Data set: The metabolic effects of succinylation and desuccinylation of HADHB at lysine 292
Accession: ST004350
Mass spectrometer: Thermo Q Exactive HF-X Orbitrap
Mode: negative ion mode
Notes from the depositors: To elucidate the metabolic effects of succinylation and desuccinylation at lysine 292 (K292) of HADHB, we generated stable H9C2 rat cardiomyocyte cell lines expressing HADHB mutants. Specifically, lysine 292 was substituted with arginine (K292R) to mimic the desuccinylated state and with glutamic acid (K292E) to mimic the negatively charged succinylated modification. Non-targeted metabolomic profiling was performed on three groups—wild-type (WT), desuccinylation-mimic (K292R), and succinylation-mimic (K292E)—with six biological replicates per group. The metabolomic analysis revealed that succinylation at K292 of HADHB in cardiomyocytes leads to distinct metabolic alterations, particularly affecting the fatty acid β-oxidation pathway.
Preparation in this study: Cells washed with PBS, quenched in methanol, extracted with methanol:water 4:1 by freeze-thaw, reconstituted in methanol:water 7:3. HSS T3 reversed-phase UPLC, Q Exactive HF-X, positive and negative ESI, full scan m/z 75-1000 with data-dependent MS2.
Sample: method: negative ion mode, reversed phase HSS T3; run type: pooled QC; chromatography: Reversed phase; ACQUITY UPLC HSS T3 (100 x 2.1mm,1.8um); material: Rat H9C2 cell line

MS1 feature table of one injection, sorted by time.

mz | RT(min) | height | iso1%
612.1424 | 1.56 | 8.6e5 | -
156.0658 | 1.56 | 8.6e5 | -
113.0538 | 1.56 | 7.2e5 | -
108.0443 | 1.56 | 5.3e5 | -
215.9814 | 1.57 | 1.4e6 | -
217.1190 | 1.57 | 8.8e5 | -
101.0192 | 1.57 | 6.6e5 | -
478.8213 | 1.57 | 6.4e5 | -
253.2170 | 1.57 | 6.3e5 | -
463.9985 | 1.57 | 5.5e5 | -
158.0888 | 1.57 | 5.3e5 | -
179.0457 | 1.57 | 5.2e5 | -
278.8587 | 1.57 | 5.1e5 | -
324.9607 | 1.59 | 5.6e5 | -
96.9863 | 1.59 | 5.5e5 | -
655.1056 | 1.59 | 4.5e5 | -
131.0341 | 1.60 | 3.1e6 | -
156.9142 | 1.60 | 7.4e5 | -
119.0379 | 1.60 | 6.7e5 | -
208.9299 | 1.60 | 6.0e5 | -
155.0704 | 1.61 | 6.6e5 | -
633.1204 | 1.61 | 6.3e5 | -
482.9615 | 1.61 | 6.1e5 | -
176.8996 | 1.61 | 4.9e5 | -
89.0297 | 1.61 | 4.6e5 | -
403.9932 | 1.62 | 2.2e6 | -
155.0007 | 1.62 | 7.2e5 | -
96.9756 | 1.64 | 2.4e6 | -
97.0285 | 1.65 | 7.0e5 | -
549.9525 | 1.65 | 5.9e5 | -
136.0987 | 1.66 | 4.9e5 | -
248.1137 | 1.69 | 8.2e5 | -
258.1457 | 1.69 | 7.4e5 | -
154.0860 | 1.69 | 5.7e5 | -
154.0614 | 1.70 | 6.9e5 | -
461.9482 | 1.70 | 6.3e5 | -
96.9792 | 1.70 | 6.0e5 | -
197.1178 | 1.70 | 5.8e5 | -
201.0515 | 1.70 | 4.5e5 | -
284.0904 | 1.71 | 9.5e5 | -
